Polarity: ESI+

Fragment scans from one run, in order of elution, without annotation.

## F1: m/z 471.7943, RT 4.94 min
200.9496:100 469.3279:82 226.9493:62 336.9289:53 284.1732:49 266.9105:48 294.9159:42 268.9033:40 355.8946:39 200.9707:37 248.9159:27 216.9245:27 469.8244:27 332.8759:25 300.8623:24 381.8021:24 370.9314:24 306.8528:23 410.3296:23 338.9472:22 352.9183:22 211.2009:22 237.8923:22 261.9081:22 282.9024:21 291.8106:21 387.9600:21 420.9247:21 201.1065:20 305.9257:20 334.9626:20 372.8591:20 376.9048:20 469.3766:20 236.9889:19 248.9908:19

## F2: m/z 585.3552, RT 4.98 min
226.9518:100 371.2280:38 352.9279:22 281.9051:22 400.9206:21 262.9200:20 356.9379:20 446.8912:20 243.9416:19 346.9061:19 382.9394:19 433.8761:19 242.9218:18 327.0215:18 310.9951:18 328.8404:18 509.8058:18 364.8814:17 410.9149:15 246.9379:14 406.8794:14 268.8732:13 497.0616:13 346.8473:13 446.8264:13 482.8474:13 382.8432:13 212.9375:12 312.8727:12 320.9965:12 338.9557:12 554.9445:12 202.9909:12 312.9404:12 361.9471:12 382.9170:12

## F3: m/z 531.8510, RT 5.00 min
471.8006:100 453.7788:74 226.9552:62 489.7943:43 330.9043:36 216.9230:35 262.9248:35 353.1880:32 329.2130:30 398.9020:28 330.8449:27 381.7945:26 350.9135:26 200.9514:25 426.7926:25 346.9369:24 330.2205:23 465.2137:23 474.6780:22 226.9916:22 301.8152:22 318.7842:22 236.8801:21 394.1201:21 213.1185:20 221.9345:20 226.8901:20 314.1656:20 326.8483:20 369.3019:20 420.2780:20 432.8357:20 203.1763:19 424.9166:19 329.0411:19 377.2021:19

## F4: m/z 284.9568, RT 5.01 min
269.1689:100 211.0541:62 243.0482:62 240.1027:58 199.0776:56 250.1758:55 255.9741:55 269.2373:51 196.9321:45 197.0267:45 221.1894:45 243.0268:45 283.1367:45 269.0790:44 283.2321:44 214.9280:38 237.1610:38 215.1592:33 236.8876:27 207.9565:25 220.0230:22 275.7339:22

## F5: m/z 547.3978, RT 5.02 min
305.1393:100 306.1387:31 226.9513:24 323.1498:22 305.1671:15 336.8036:15 471.7975:13 489.8172:11 426.7969:10 381.8008:9 336.8244:9 211.0192:8 225.0438:7 324.1583:6 362.8884:6 314.8268:6 342.9171:6 491.3394:6 198.9560:5 256.9856:5 318.7842:5 324.1444:5 426.8103:5 294.7938:5 262.9204:5 495.1658:5 345.9356:5 485.8719:5 286.9208:5 302.9476:4 354.9535:4 478.9396:4 318.7973:4 367.8451:4 513.7903:4

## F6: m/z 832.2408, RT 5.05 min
355.0694:100 299.0614:55 832.2469:54 226.9512:43 239.0957:37 356.0685:28 359.0287:27 415.0344:17 221.0838:15 355.0986:13 429.0937:13 357.0648:12 281.0483:12 285.0107:12 344.9800:10 299.0764:10 341.0049:10 418.9898:10 240.0936:10 358.0648:10 400.9841:9 360.0267:8 286.0085:8 299.1065:7 225.0412:7 296.1064:7 200.9505:6 416.0425:6 503.0955:6 503.1087:6 222.0870:6 357.1038:6 375.0802:6 359.0544:5 300.0638:5 429.0750:5

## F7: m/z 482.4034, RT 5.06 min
283.1765:100 226.9517:63 413.3883:30 283.2346:21 287.9338:20 278.8978:20 384.9417:19 405.9135:17 210.9792:16 472.6956:16 263.1880:15 311.9662:14 256.8958:14 344.9768:13 416.8674:13 455.9557:13 239.1525:13 438.9112:13 268.9861:12 405.8980:12 415.0784:12 240.9313:12 298.9483:12 321.9626:12 354.8240:12 422.9844:12 423.6837:12 471.8008:12 410.8632:11 415.7929:11 428.8727:11 288.9230:11 318.9373:11 383.8822:11 412.9852:11 241.9779:11

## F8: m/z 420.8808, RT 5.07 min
226.9526:100 226.9602:74 395.0106:38 272.9433:34 200.9550:33 200.9437:32 228.9701:31 322.9637:30 195.1229:29 323.9663:27 372.9457:27 306.8850:23 247.0645:22 225.0584:21 374.9489:21 220.8913:21 306.9387:21 362.9351:21 419.3684:21 217.1059:20 241.1618:20 279.8544:20 284.9608:20 303.9236:20 418.3158:20 293.9038:19 326.9590:19 368.8999:19 387.2005:19 314.9584:19 350.9907:19 354.1323:19 198.9566:18 243.0196:18 352.8400:18 364.9501:18

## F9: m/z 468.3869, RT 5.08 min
283.1737:100 262.9234:20 226.9519:19 304.9559:17 262.9458:15 288.9250:14 216.9219:14 194.9359:13 240.9550:12 413.2316:12 440.8762:11 278.9588:11 298.9721:11 303.9983:11 330.2557:10 201.0935:10 247.1704:10 355.8946:10 371.2233:10 389.1489:10 464.2006:10 239.9059:10 256.9890:10 262.1138:10 364.8244:10 229.0458:9 232.9038:9 240.9004:9 300.8942:9 391.1718:9 398.0717:9 195.1253:9 268.1006:9 334.9346:9 215.1772:9 251.8882:9

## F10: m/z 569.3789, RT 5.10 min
226.9512:100 371.2312:48 362.9222:46 232.9011:19 267.9277:18 388.9231:16 430.9183:16 270.9528:15 430.8616:14 487.8135:13 288.9233:12 300.9897:12 376.9163:12 312.9323:12 242.9218:11 490.8098:11 284.9521:10 406.7772:10 434.8551:10 220.9377:10 288.8727:9 489.8072:9 376.7354:9 227.9553:9 357.1466:8 436.8691:8 471.9670:8 198.9566:8 288.9100:8 295.9728:8 379.2444:8 434.9275:8 226.9823:7 388.8590:7 403.8835:7 447.9370:7

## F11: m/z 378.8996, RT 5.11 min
337.9784:100 208.8836:55 296.9348:46 322.9538:46 195.1219:43 226.8900:36 250.0866:34 264.9082:34 309.8986:26 364.2515:26 232.0814:25 276.8771:24 278.9294:24 338.0734:23 226.9016:17 330.0498:17 349.8931:17 259.8885:16 269.8782:16 241.9136:15 252.9461:15 277.9881:15 253.8941:15 290.9327:15 323.1971:15 359.3598:15 232.8548:14 281.2056:14 313.0027:14 197.8914:14 215.0627:14 242.9146:14 250.1952:14 268.8907:14 274.8551:14 214.9953:13

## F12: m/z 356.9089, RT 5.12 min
220.9340:100 288.9218:31 338.3510:19 283.1770:15 240.9764:10 303.3261:10 305.3049:9 290.2203:9 270.9984:9 327.1749:9 222.9286:8 245.1625:8 323.3760:8 212.8995:8 212.1385:8 312.9593:8 202.9756:7 301.1385:7 283.8636:7 294.2844:7 299.1627:7 235.2036:7 283.8920:7 288.8892:7 312.2827:7 201.1912:7 341.0953:7 298.0120:6 355.0692:6 230.8990:6 331.9660:6 222.8888:6 297.9169:6 310.9531:6 209.0241:6 281.8632:6
